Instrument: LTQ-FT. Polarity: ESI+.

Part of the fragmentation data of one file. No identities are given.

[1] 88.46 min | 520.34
[183.99,999] [502.40,593]

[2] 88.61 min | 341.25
[247.30,43] [323.25,999]

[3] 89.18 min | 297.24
[221.31,40] [237.26,59] [239.21,199] [279.23,999]

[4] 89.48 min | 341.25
[187.01,45] [247.27,46] [323.24,999]

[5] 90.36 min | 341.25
[228.14,80] [229.02,161] [247.05,112] [305.16,56]
[323.24,999]

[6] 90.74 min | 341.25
[172.94,47] [229.06,77] [247.10,89] [305.30,41]
[323.24,999]

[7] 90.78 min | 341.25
[173.04,52] [228.01,44] [229.10,79] [247.16,79]
[305.33,52] [323.23,999]

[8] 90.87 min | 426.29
[197.09,108] [231.25,199] [327.48,146] [336.52,148]
[342.14,125] [380.98,195] [381.65,120] [395.02,107]
[408.28,999] [409.19,176]

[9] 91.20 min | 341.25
[173.00,67] [229.05,60] [247.15,114] [305.27,48]
[323.24,999]

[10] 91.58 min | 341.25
[168.84,48] [172.98,56] [229.09,71] [247.23,98]
[323.25,999]

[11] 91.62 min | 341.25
[157.05,41] [173.04,54] [229.11,58] [247.15,122]
[305.33,51] [323.25,999]

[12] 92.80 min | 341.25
[121.07,66] [135.11,42] [142.98,60] [158.99,43]
[169.02,60] [172.95,98] [229.03,49] [247.11,87]
[305.23,50] [323.25,999]

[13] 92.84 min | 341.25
[121.05,47] [135.06,42] [142.98,57] [159.04,47]
[169.02,58] [173.02,134] [229.15,51] [247.25,110]
[305.27,40] [323.24,999]

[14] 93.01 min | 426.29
[193.13,151] [287.00,110] [289.21,112] [326.87,145]
[356.44,126] [377.43,128] [390.33,250] [395.31,367]
[408.28,999] [409.30,441]

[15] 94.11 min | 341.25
[143.13,46] [159.06,48] [169.05,53] [211.03,44]
[228.37,50] [229.14,43] [247.31,116] [305.35,60]
[323.24,999]

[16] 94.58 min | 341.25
[121.04,47] [143.06,75] [168.82,50] [228.05,52]
[229.13,58] [247.18,94] [305.20,65] [323.24,999]

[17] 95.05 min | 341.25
[135.08,47] [143.05,104] [168.94,57] [228.17,45]
[229.11,51] [247.09,92] [295.23,40] [323.23,999]

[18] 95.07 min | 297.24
[138.96,68] [197.11,78] [239.13,127] [279.24,999]

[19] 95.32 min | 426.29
[132.82,186] [247.35,189] [267.25,97] [339.30,113]
[342.07,147] [366.26,239] [367.47,155] [377.15,134]
[395.28,115] [408.28,999]

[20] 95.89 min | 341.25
[121.06,42] [142.98,62] [159.01,42] [211.10,52]
[229.12,66] [247.21,86] [305.26,56] [323.23,999]

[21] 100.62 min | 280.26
[184.15,43] [245.15,501] [249.13,66] [263.25,999]

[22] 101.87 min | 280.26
[149.11,42] [165.04,49] [184.11,42] [245.24,482]
[249.15,74] [263.25,999]
